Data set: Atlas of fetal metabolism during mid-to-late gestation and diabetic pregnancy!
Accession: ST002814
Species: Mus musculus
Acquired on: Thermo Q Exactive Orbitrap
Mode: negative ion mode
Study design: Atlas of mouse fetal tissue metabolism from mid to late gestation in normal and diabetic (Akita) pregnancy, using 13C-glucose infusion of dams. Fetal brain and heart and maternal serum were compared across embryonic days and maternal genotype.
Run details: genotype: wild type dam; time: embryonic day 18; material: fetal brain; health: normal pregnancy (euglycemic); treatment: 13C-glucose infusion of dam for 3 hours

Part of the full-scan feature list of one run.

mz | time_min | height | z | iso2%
184.133 | 1.83 | 6.2e4 | - | -
208.133 | 1.83 | 4.5e4 | - | -
200.091 | 1.83 | 4.1e4 | - | -
628.322 | 1.83 | 3.5e4 | - | -
528.291 | 1.88 | 1.9e5 | 1 | -
156.026 | 1.88 | 9.8e4 | - | -
173.117 | 1.88 | 9.2e4 | - | -
377.267 | 1.88 | 6.3e4 | - | -
916.467 | 1.88 | 3.9e4 | - | -
155.070 | 1.88 | 3.9e4 | - | -
253.070 | 1.88 | 2.9e4 | - | -
198.112 | 1.88 | 2.7e4 | - | -
352.151 | 1.93 | 1.8e5 | - | -
229.154 | 1.93 | 1.7e5 | - | -
226.143 | 1.93 | 1.6e5 | - | -
917.473 | 1.93 | 1.4e5 | 2 | -
171.101 | 1.93 | 1.2e5 | - | -
164.976 | 1.93 | 1.1e5 | - | -
213.159 | 1.93 | 7.9e4 | - | -
127.075 | 1.93 | 7.7e4 | - | -
145.085 | 1.93 | 6.9e4 | - | -
145.122 | 1.93 | 5.6e4 | - | -
156.101 | 1.93 | 4.9e4 | - | -
903.458 | 1.93 | 4.7e4 | - | -
243.122 | 1.93 | 4.5e4 | - | -
224.128 | 1.93 | 4.4e4 | - | -
213.112 | 1.93 | 4.3e4 | - | -
407.278 | 1.98 | 2.0e5 | - | -
183.101 | 1.98 | 1.6e5 | - | -
214.143 | 1.98 | 1.3e5 | - | -
157.085 | 1.98 | 1.2e5 | - | -
200.127 | 1.98 | 1.1e5 | - | -
201.112 | 1.98 | 9.0e4 | - | -
189.112 | 1.98 | 8.2e4 | - | -
246.079 | 1.98 | 7.3e4 | - | -
218.048 | 1.98 | 7.3e4 | - | -
185.080 | 1.98 | 5.7e4 | - | -
187.096 | 1.98 | 5.4e4 | - | -
169.085 | 1.98 | 4.9e4 | - | -
175.096 | 1.98 | 4.7e4 | - | -
152.070 | 1.98 | 4.3e4 | - | -
227.091 | 1.98 | 4.2e4 | - | -
184.096 | 1.98 | 3.9e4 | - | -
205.107 | 1.98 | 3.8e4 | - | -
145.049 | 2.02 | 2.0e5 | - | -
222.025 | 2.02 | 1.8e5 | - | -
159.065 | 2.02 | 1.4e5 | - | -
173.080 | 2.02 | 1.1e5 | - | -
227.139 | 2.02 | 9.8e4 | - | -
233.102 | 2.02 | 7.4e4 | - | -
257.149 | 2.02 | 6.1e4 | - | -
201.075 | 2.02 | 5.7e4 | - | -
215.091 | 2.02 | 5.3e4 | - | -
170.081 | 2.02 | 5.3e4 | - | -
215.138 | 2.02 | 4.8e4 | - | -
310.128 | 2.02 | 4.7e4 | - | -
217.107 | 2.02 | 3.6e4 | - | -
187.059 | 2.02 | 3.3e4 | - | -
243.086 | 2.02 | 3.2e4 | - | -
127.038 | 2.02 | 2.9e4 | - | -
188.091 | 2.08 | 1.9e5 | - | -
140.070 | 2.08 | 9.4e4 | - | -
184.060 | 2.08 | 8.1e4 | - | -
139.005 | 2.08 | 4.6e4 | - | -
253.085 | 2.08 | 4.3e4 | - | -
151.038 | 2.08 | 2.5e4 | - | -
170.995 | 2.13 | 1.9e5 | - | -
182.954 | 2.13 | 7.0e4 | - | -
118.049 | 2.13 | 5.3e4 | - | -
904.548 | 2.13 | 1.7e4 | - | -
164.034 | 2.13 | 1.5e4 | - | -
178.049 | 2.19 | 1.1e5 | - | -
242.006 | 2.19 | 8.6e4 | - | -
206.021 | 2.19 | 6.3e4 | - | -
665.298 | 2.19 | 6.0e4 | - | -
106.942 | 2.19 | 5.9e4 | - | -
103.918 | 2.19 | 3.7e4 | - | -
78.957 | 2.19 | 2.0e4 | - | -
271.093 | 2.19 | 1.6e4 | - | -
253.079 | 2.19 | 1.5e4 | - | -
158.080 | 2.24 | 7.2e4 | - | -
231.134 | 2.24 | 4.6e4 | - | -
171.112 | 2.24 | 2.0e4 | - | -
77.013 | 2.24 | 1.8e4 | - | -
149.026 | 2.29 | 8.2e4 | - | -
206.138 | 2.29 | 3.0e4 | - | -
121.013 | 2.34 | 1.2e5 | - | -
121.032 | 2.34 | 1.1e5 | - | -
296.081 | 2.34 | 7.8e4 | - | -
121.018 | 2.34 | 4.4e4 | - | -
121.034 | 2.34 | 4.0e4 | - | -
121.036 | 2.34 | 3.7e4 | - | -
121.021 | 2.34 | 3.6e4 | - | -
188.033 | 2.34 | 3.3e4 | - | -
77.038 | 2.34 | 3.1e4 | - | -
876.518 | 2.34 | 2.1e4 | - | -
232.117 | 2.39 | 5.6e4 | - | -
361.044 | 2.39 | 2.5e4 | - | -
116.070 | 2.39 | 2.4e4 | - | -
166.029 | 2.39 | 2.2e4 | - | -
125.059 | 2.39 | 1.8e4 | - | -
252.036 | 2.39 | 1.8e4 | - | -
174.021 | 2.39 | 1.3e4 | - | -
121.023 | 2.45 | 1.0e5 | - | -
188.985 | 2.45 | 7.1e4 | - | -
127.050 | 2.45 | 4.2e4 | - | -
121.031 | 2.45 | 3.9e4 | - | -
183.064 | 2.45 | 2.0e4 | - | -
275.102 | 2.45 | 1.6e4 | - | -
121.014 | 2.50 | 1.0e5 | - | -
277.058 | 2.50 | 7.6e4 | - | -
411.186 | 2.50 | 7.3e4 | - | -
121.064 | 2.50 | 6.5e4 | - | -
123.900 | 2.50 | 6.1e4 | - | -
146.026 | 2.50 | 4.8e4 | - | -
121.045 | 2.50 | 4.4e4 | - | -
183.030 | 2.50 | 3.6e4 | - | -
421.166 | 2.50 | 2.3e4 | - | -
479.212 | 2.50 | 2.1e4 | - | -
279.055 | 2.50 | 1.9e4 | - | -
116.933 | 2.50 | 1.8e4 | - | -
125.898 | 2.50 | 1.7e4 | - | -
263.063 | 2.50 | 1.7e4 | - | -
126.054 | 2.50 | 1.5e4 | - | -
432.142 | 2.50 | 1.5e4 | - | -
121.039 | 2.55 | 1.3e5 | - | -
242.981 | 2.55 | 8.2e4 | - | -
182.954 | 2.55 | 7.1e4 | - | -
130.929 | 2.55 | 5.4e4 | - | -
132.866 | 2.55 | 4.2e4 | - | -
121.009 | 2.55 | 3.8e4 | - | -
114.935 | 2.55 | 3.8e4 | - | -
132.928 | 2.55 | 3.1e4 | - | -
184.951 | 2.55 | 2.4e4 | - | -
134.863 | 2.55 | 2.4e4 | - | -
209.089 | 2.55 | 1.9e4 | - | -
266.009 | 2.55 | 1.7e4 | - | -
285.071 | 2.55 | 1.7e4 | - | -
144.044 | 2.55 | 1.5e4 | - | -
111.043 | 2.55 | 1.3e4 | - | -
268.070 | 2.55 | 1.2e4 | - | -
273.075 | 2.55 | 9.7e3 | - | -
121.043 | 2.61 | 9.0e4 | - | -
210.006 | 2.61 | 7.6e4 | - | -
304.077 | 2.61 | 7.3e4 | - | -
105.934 | 2.61 | 3.6e4 | - | -
182.929 | 2.61 | 3.0e4 | - | -
125.898 | 2.61 | 2.0e4 | - | -
197.021 | 2.66 | 4.9e4 | - | -
194.904 | 2.66 | 3.9e4 | - | -
144.011 | 2.66 | 2.3e4 | - | -
164.953 | 2.66 | 1.7e4 | - | -
161.080 | 2.66 | 1.4e4 | - | -
107.932 | 2.66 | 1.4e4 | - | -
127.013 | 2.66 | 1.3e4 | - | -
452.169 | 2.66 | 1.3e4 | - | -
151.049 | 2.72 | 1.5e5 | - | -
206.045 | 2.72 | 1.5e5 | - | -
377.140 | 2.72 | 5.9e4 | - | -
184.966 | 2.72 | 5.6e4 | - | -
188.938 | 2.72 | 4.1e4 | - | -
166.956 | 2.72 | 2.8e4 | - | -
276.053 | 2.72 | 2.7e4 | - | -
100.021 | 2.72 | 2.6e4 | - | -
204.912 | 2.72 | 2.3e4 | - | -
166.060 | 2.72 | 2.3e4 | - | -
138.940 | 2.72 | 1.7e4 | - | -
206.948 | 2.72 | 1.5e4 | - | -
156.941 | 2.72 | 1.1e4 | - | -
184.936 | 2.72 | 1.0e4 | - | -
250.035 | 2.77 | 1.2e5 | - | -
116.927 | 2.77 | 8.7e4 | - | -
122.966 | 2.77 | 7.8e4 | - | -
290.028 | 2.77 | 4.3e4 | - | -
215.046 | 2.77 | 3.7e4 | - | -
272.017 | 2.77 | 3.6e4 | - | -
355.096 | 2.77 | 3.4e4 | - | -
228.930 | 2.77 | 2.3e4 | - | -
172.060 | 2.77 | 2.3e4 | - | -
284.124 | 2.77 | 1.3e4 | - | -
213.123 | 2.77 | 1.1e4 | - | -
113.034 | 2.82 | 1.9e5 | - | -
177.021 | 2.82 | 1.5e5 | 1 | -
199.017 | 2.82 | 3.6e4 | - | -
312.010 | 2.82 | 3.5e4 | - | -
140.976 | 2.82 | 2.6e4 | - | -
211.036 | 2.82 | 1.9e4 | - | -
220.935 | 2.82 | 1.9e4 | - | -
277.118 | 2.82 | 1.5e4 | - | -
316.043 | 2.82 | 1.5e4 | - | -
343.062 | 2.82 | 1.4e4 | - | -
191.081 | 2.82 | 1.4e4 | - | -
125.023 | 2.82 | 1.2e4 | - | -
278.113 | 2.82 | 1.1e4 | - | -
197.956 | 2.82 | 1.1e4 | - | -
747.513 | 2.82 | 1.1e4 | - | -
148.060 | 2.82 | 1.0e4 | - | -
217.118 | 2.87 | 1.2e5 | - | -
187.107 | 2.87 | 4.8e4 | - | -
99.007 | 2.87 | 3.3e4 | - | -
